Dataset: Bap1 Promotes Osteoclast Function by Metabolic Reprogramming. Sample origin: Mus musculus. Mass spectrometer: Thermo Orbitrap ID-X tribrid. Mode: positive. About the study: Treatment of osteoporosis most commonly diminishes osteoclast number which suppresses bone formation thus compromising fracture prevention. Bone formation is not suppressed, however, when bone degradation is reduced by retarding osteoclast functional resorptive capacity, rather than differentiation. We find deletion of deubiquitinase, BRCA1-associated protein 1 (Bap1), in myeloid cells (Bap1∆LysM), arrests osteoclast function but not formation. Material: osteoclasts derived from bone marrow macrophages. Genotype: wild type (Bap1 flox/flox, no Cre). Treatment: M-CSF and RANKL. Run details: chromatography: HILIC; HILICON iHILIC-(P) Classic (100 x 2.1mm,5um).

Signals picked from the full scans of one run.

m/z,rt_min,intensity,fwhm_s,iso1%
724.424,1.05,6.6e5,8,26
550.447,1.05,6.2e5,5,-
173.479,1.05,5.2e5,10,-
171.113,1.05,5.1e5,7,-
332.280,1.05,4.7e5,5,-
388.342,1.05,4.5e5,7,-
716.401,1.05,4.5e5,5,-
547.403,1.05,4.2e5,7,-
548.301,1.05,3.6e5,5,-
456.282,1.05,1.9e5,7,-
415.212,1.08,2.5e7,8,24
432.238,1.08,2.2e7,8,25
393.286,1.08,6.5e6,7,-
376.260,1.08,2.2e6,7,25
473.265,1.08,1.8e6,7,26
460.270,1.08,1.3e6,7,23
119.086,1.08,9.1e5,5,-
281.138,1.08,8.5e5,7,-
373.245,1.08,5.3e5,12,-
854.569,1.08,4.9e5,8,59
558.319,1.08,3.7e5,10,35
325.122,1.08,3.2e5,8,-
318.202,1.08,3.1e5,8,-
295.118,1.08,3.0e5,5,-
359.229,1.08,2.7e5,17,-
135.080,1.08,2.4e5,5,-
862.631,1.08,2.0e5,12,-
425.276,1.08,1.9e5,10,-
429.271,1.08,1.8e5,10,-
782.569,1.11,1.2e7,12,47
808.585,1.11,1.1e7,10,46
810.600,1.11,5.8e6,10,53
786.601,1.11,5.2e6,12,43
794.606,1.11,4.2e6,10,48
806.569,1.11,4.2e6,10,53
834.600,1.11,2.9e6,10,53
768.590,1.11,2.4e6,10,43
836.615,1.11,2.0e6,10,51
780.554,1.11,2.0e6,12,47
832.585,1.11,1.7e6,10,49
766.575,1.11,1.7e6,12,51
792.590,1.11,1.5e6,12,56
387.180,1.11,1.4e6,10,26
404.207,1.11,1.1e6,8,19
556.304,1.11,1.1e6,8,41
820.621,1.11,1.0e6,8,60
554.288,1.11,8.2e5,8,27
818.606,1.11,7.8e5,8,50
772.585,1.11,5.8e5,15,60
247.154,1.11,5.5e5,7,-
796.584,1.11,5.5e5,13,46
856.584,1.11,5.4e5,8,-
754.538,1.11,5.2e5,17,51
830.569,1.11,5.0e5,10,58
744.554,1.11,4.6e5,17,46
113.060,1.11,3.7e5,8,-
804.554,1.11,3.6e5,13,55
744.590,1.11,3.6e5,12,51
522.304,1.11,3.5e5,7,-
780.590,1.11,3.1e5,15,50
86.952,1.11,3.0e5,7,-
790.575,1.11,3.0e5,13,68
822.600,1.11,2.8e5,13,-
820.585,1.11,2.3e5,12,-
654.382,1.11,2.3e5,12,-
89.842,1.11,2.3e5,7,-
798.600,1.11,2.2e5,10,-
760.585,1.13,1.1e7,13,43
758.570,1.13,5.4e6,13,47
530.288,1.13,2.5e6,10,34
730.538,1.13,1.5e6,10,44
746.570,1.13,1.3e6,12,56
240.181,1.13,9.1e5,8,12
756.554,1.13,8.8e5,12,54
470.297,1.13,8.5e5,10,24
272.258,1.13,6.4e5,10,14
718.575,1.13,3.8e5,10,-
288.253,1.13,3.2e5,13,-
84.509,1.13,2.8e5,10,-
778.538,1.13,2.5e5,15,58
740.559,1.13,2.2e5,7,52
770.567,1.13,2.2e5,15,36
472.277,1.13,2.0e5,18,-
345.213,1.13,2.0e5,13,-
732.554,1.16,8.0e6,12,40
706.538,1.16,2.4e6,12,47
704.523,1.16,8.3e5,12,43
720.554,1.16,6.8e5,10,43
746.606,1.16,5.9e5,12,55
718.539,1.16,5.6e5,10,57
284.207,1.16,5.4e5,8,-
223.154,1.16,3.1e5,8,-
678.507,1.16,2.9e5,10,56
251.185,1.16,2.0e5,7,-
528.309,1.19,2.3e6,8,34
530.324,1.19,8.8e5,8,21
171.149,1.19,4.2e5,7,-
558.437,1.19,4.0e5,10,51
608.386,1.19,2.5e5,7,-
692.523,1.19,2.2e5,10,47
274.176,1.19,2.0e5,10,-
502.293,1.22,6.8e6,8,25
703.575,1.22,2.4e6,8,45
526.293,1.22,2.0e6,8,26
117.091,1.22,1.1e6,8,-
482.324,1.22,1.1e6,10,22
701.559,1.22,9.7e5,8,48
194.147,1.22,6.8e5,8,-
339.104,1.22,6.3e5,10,-
210.170,1.22,6.0e5,7,-
476.307,1.22,5.4e5,7,-
520.333,1.22,5.0e5,7,-
405.234,1.22,4.8e5,7,18
564.359,1.22,4.3e5,7,-
300.192,1.22,4.2e5,8,-
598.351,1.22,3.9e5,8,35
223.108,1.22,3.9e5,7,-
650.440,1.22,3.5e5,10,51
464.314,1.22,3.2e5,8,-
504.309,1.22,3.1e5,7,33
596.335,1.22,2.9e5,8,-
175.133,1.22,2.8e5,7,-
209.138,1.22,2.7e5,8,-
397.245,1.22,2.7e5,8,-
622.408,1.22,2.7e5,8,-
689.559,1.22,2.6e5,7,36
466.329,1.22,2.5e5,10,-
391.198,1.22,2.0e5,7,-
430.266,1.22,2.0e5,10,-
290.269,1.25,1.9e6,8,-
572.335,1.25,1.7e6,8,28
480.309,1.25,1.0e6,8,31
438.298,1.25,8.3e5,7,20
432.280,1.25,4.8e5,8,-
524.335,1.25,4.0e5,8,-
675.544,1.25,4.0e5,7,51
622.356,1.25,3.3e5,10,-
500.277,1.25,3.3e5,7,-
352.233,1.25,2.9e5,7,-
120.081,1.25,2.7e5,8,-
594.377,1.25,2.6e5,8,-
344.228,1.25,2.5e5,7,-
478.293,1.25,2.4e5,7,-
426.358,1.27,1.6e6,8,29
334.295,1.27,1.0e6,7,17
428.374,1.27,8.6e5,7,-
300.202,1.27,8.3e5,7,-
283.175,1.27,8.3e5,8,-
454.293,1.27,6.9e5,8,22
383.229,1.27,4.1e5,8,-
572.371,1.27,3.3e5,7,-
203.139,1.27,3.3e5,8,-
378.321,1.27,3.2e5,7,-
350.171,1.27,2.3e5,8,-
552.403,1.27,1.9e5,5,-
524.371,1.30,1.2e7,8,27
239.149,1.30,9.0e6,8,9
400.342,1.30,3.8e6,7,26
544.340,1.30,2.7e6,8,28
256.175,1.30,1.6e6,8,-
570.356,1.30,8.5e5,7,28
568.340,1.30,6.4e5,7,40
156.138,1.30,5.0e5,8,-
290.171,1.30,3.7e5,15,15
398.326,1.30,3.2e5,7,-
546.355,1.30,3.1e5,7,32
550.387,1.30,2.6e5,7,-
230.248,1.30,2.3e5,7,-
538.387,1.30,1.8e5,7,-
522.356,1.33,4.6e6,7,28
510.355,1.33,7.6e5,8,26
508.376,1.33,7.4e5,8,22
409.220,1.33,7.2e5,7,-
520.340,1.33,6.6e5,7,-
100.076,1.33,5.4e5,8,-
480.345,1.33,4.5e5,8,28
189.123,1.33,3.1e5,12,-
510.392,1.33,3.0e5,7,-
508.340,1.33,2.1e5,12,-
386.327,1.33,2.0e5,5,-
195.123,1.36,1.8e7,7,-
496.340,1.36,1.7e7,7,26
494.324,1.36,1.0e6,8,-
286.176,1.36,7.4e5,10,14
372.311,1.36,6.7e5,7,-
212.149,1.36,4.1e5,10,-
133.086,1.36,3.8e5,12,-
301.285,1.36,2.8e5,7,-
583.266,1.36,2.5e5,7,-
177.112,1.36,2.2e5,8,-
362.326,1.39,3.2e7,8,21
406.353,1.39,6.7e6,7,24
450.379,1.39,1.2e6,8,28
740.430,1.39,1.1e6,10,38
482.361,1.39,8.9e5,8,30
280.129,1.39,6.5e5,8,-
114.091,1.39,2.5e5,12,-
219.134,1.39,1.9e5,10,-
318.300,1.41,1.3e8,8,19
468.308,1.41,9.8e5,7,-
331.198,1.41,8.3e5,8,15
302.305,1.41,7.6e5,7,12
173.478,1.41,5.9e5,14,-
138.091,1.41,3.7e5,8,-
494.405,1.41,3.7e5,8,-
344.297,1.41,3.6e5,7,-
229.155,1.41,2.9e5,10,-
79.575,1.41,2.5e5,7,-
555.314,1.41,2.3e5,8,-
500.214,1.41,2.0e5,7,-
499.287,1.41,1.9e5,8,-
428.250,1.41,1.8e5,10,-
151.096,1.44,4.4e6,7,4
577.298,1.44,1.1e6,7,34
318.313,1.44,7.9e5,8,-
357.213,1.44,6.6e5,7,16
89.060,1.44,5.8e5,10,-
402.235,1.44,5.1e5,7,-
416.250,1.44,4.8e5,7,-
173.479,1.44,4.8e5,19,-
560.246,1.44,3.8e5,5,-
425.214,1.44,3.8e5,8,-
260.160,1.44,3.5e5,8,-
182.092,1.44,3.2e5,7,-
256.263,1.44,3.1e5,7,-
517.298,1.44,2.8e5,8,-
361.208,1.44,2.7e5,10,-
79.575,1.44,2.2e5,7,-
176.093,1.44,2.1e5,12,-
134.081,1.44,2.1e5,8,-
432.245,1.44,2.0e5,8,-
104.071,1.44,1.9e5,10,-
274.274,1.47,1.4e8,7,17
605.293,1.47,1.0e6,7,34
452.214,1.47,9.6e5,7,26
426.235,1.47,4.3e5,5,-
454.266,1.47,4.3e5,7,37
275.270,1.47,4.0e5,5,-
534.256,1.47,3.8e5,5,-
134.027,1.47,3.4e5,5,-
68.568,1.47,3.2e5,5,-
335.106,1.47,3.1e5,5,-
444.245,1.47,3.0e5,7,-
300.290,1.47,2.3e5,7,-
336.157,1.47,2.0e5,12,-
132.066,1.47,1.8e5,5,-
388.219,1.50,4.2e5,9,-
387.224,1.50,3.2e5,20,24
581.353,1.50,3.1e5,5,108
124.087,1.53,3.5e5,9,-
246.243,1.59,3.3e5,12,-
168.066,1.61,3.8e6,12,7
123.055,1.61,3.3e6,7,5
298.097,1.61,3.3e6,16,10
150.055,1.61,2.5e6,14,8
212.095,1.61,5.5e5,27,-
130.086,1.61,3.5e5,5,8
124.087,1.61,2.7e5,7,-
122.060,1.61,2.3e5,14,-
144.982,1.61,2.2e5,26,-
98.071,1.64,2.8e5,31,-
136.062,1.64,2.8e5,17,-
161.092,1.64,2.6e5,14,-
123.055,1.70,1.9e6,10,-
212.095,1.73,5.5e5,7,-
407.193,1.76,1.1e6,17,21
239.114,1.76,4.0e5,19,-
154.017,1.85,2.0e5,5,-
353.117,1.87,1.2e6,35,16
92.037,1.87,8.6e5,15,-
83.060,1.87,2.8e5,7,-
198.087,1.87,1.9e5,17,9
604.385,1.90,7.1e5,7,38
171.043,1.90,5.7e5,9,-
388.219,1.90,4.7e5,19,-
478.230,1.90,3.2e5,15,27
414.235,1.90,2.3e5,19,22
355.099,1.96,7.3e5,15,12
212.095,1.99,7.6e5,31,6
92.037,2.02,8.2e5,17,-
144.982,2.02,2.2e5,12,6
171.113,2.05,2.0e5,55,-
252.109,2.08,1.2e6,12,11
136.062,2.08,7.7e5,14,5
118.123,2.11,6.3e5,5,-
118.123,2.19,1.8e6,12,6
92.037,2.19,8.4e5,29,-
246.170,2.19,3.9e5,16,12
242.284,2.34,3.6e5,14,21
97.076,2.40,2.4e5,10,-
144.982,2.40,2.0e5,12,-
212.095,2.43,8.6e5,26,11
372.078,2.43,4.1e5,20,-
258.145,2.43,3.3e5,26,-
469.240,2.43,2.8e5,31,-
268.122,2.43,1.9e5,17,-
298.115,2.46,2.1e5,14,-
268.095,2.48,1.3e6,14,-
268.113,2.48,9.8e5,15,-
124.087,2.48,4.0e5,55,-
268.119,2.48,2.7e5,12,-
268.104,2.51,1.9e8,14,11
136.062,2.51,3.2e7,15,4
269.101,2.51,2.9e6,14,11
479.192,2.51,8.8e5,17,17
232.154,2.51,6.5e5,14,19
119.035,2.51,5.2e5,14,-
137.059,2.51,4.7e5,12,-
543.187,2.51,3.9e5,14,22
173.479,2.51,3.8e5,14,-
67.026,2.51,3.8e5,15,-
67.026,2.51,3.8e5,15,-
150.112,2.51,3.0e5,15,-
688.210,2.51,2.0e5,14,-
268.097,2.54,1.4e6,14,-
173.477,2.54,4.9e5,14,-
122.096,2.54,4.0e5,22,12
136.065,2.54,2.5e5,14,-
210.134,2.57,4.5e5,10,-
114.066,2.60,6.5e6,7,3
114.066,2.63,7.4e6,10,3
214.253,2.63,3.6e5,21,-
114.066,2.68,5.2e6,12,4
122.097,2.74,2.7e5,7,-
212.095,2.77,6.6e5,25,-
314.092,2.80,8.3e5,14,11
137.046,2.80,6.4e5,14,-
92.037,2.83,9.1e5,28,-
604.384,2.83,8.5e5,9,37
124.087,2.86,2.9e5,19,-
171.149,2.95,3.3e5,9,8
241.155,3.01,3.9e5,7,-
229.155,3.04,3.5e5,7,14
98.071,3.04,3.0e5,16,-
218.139,3.07,6.1e5,13,9
299.208,3.07,2.6e5,16,16
92.037,3.13,8.0e5,7,-
167.090,3.19,2.0e5,5,8
120.081,3.25,4.2e6,7,9
318.300,3.25,2.8e5,11,20
212.095,3.31,7.0e5,13,-
103.054,3.31,6.5e5,18,7
118.065,3.31,5.2e5,18,7
166.086,3.34,4.8e6,14,9
120.081,3.34,4.4e6,14,8
112.051,3.34,1.4e6,5,-
401.287,3.34,2.4e5,14,17
124.087,3.37,2.4e5,29,-
112.051,3.40,2.2e6,11,3
274.274,3.46,1.8e6,11,16
92.037,3.46,8.2e5,58,-
360.363,3.52,1.2e6,9,24
118.086,3.55,4.3e6,5,-
118.086,3.58,1.1e7,11,0
124.087,3.58,2.2e5,30,-
312.363,3.61,2.4e5,9,27
177.043,3.61,2.0e5,35,-
118.089,3.64,2.6e5,11,13
118.086,3.67,2.4e7,11,0
332.331,3.67,1.6e7,7,25
137.046,3.67,5.7e6,5,-
713.067,3.67,1.5e6,42,-
119.090,3.67,1.3e6,12,1
715.064,3.67,1.1e6,49,7
709.073,3.67,5.6e5,51,-
241.155,3.67,4.7e5,40,-
719.058,3.67,2.7e5,49,-
444.057,3.67,1.9e5,9,15
284.331,3.72,7.2e5,10,16
137.046,3.78,3.0e7,12,5
269.088,3.78,3.5e6,12,9
537.169,3.78,6.8e5,10,24
604.384,3.78,4.3e5,7,34
291.070,3.78,3.4e5,12,13
138.043,3.78,3.4e5,12,-
304.300,3.81,1.5e7,9,22
204.123,3.81,1.2e7,8,10
132.102,3.81,8.3e6,10,6
86.096,3.81,2.1e6,14,5
230.248,3.92,1.9e6,5,14
118.086,3.92,1.5e6,12,-
179.041,4.01,3.1e5,46,-
177.043,4.01,2.7e5,12,-
86.096,4.04,1.5e6,11,-
152.057,4.04,3.8e5,11,6
244.129,4.07,2.3e5,12,11
688.156,4.10,2.2e5,9,27
132.102,4.13,3.2e6,9,-
204.087,4.13,1.9e5,16,-
336.053,4.16,3.7e5,30,-
177.044,4.16,3.1e5,11,-
711.070,4.19,1.1e6,51,10
338.050,4.19,8.0e5,30,-
340.047,4.19,6.6e5,30,-
261.144,4.19,5.1e5,9,12
285.047,4.19,4.0e5,25,-
287.044,4.19,2.5e5,25,-
283.050,4.19,2.4e5,26,-
342.044,4.19,2.4e5,42,-
727.435,4.19,2.0e5,9,41
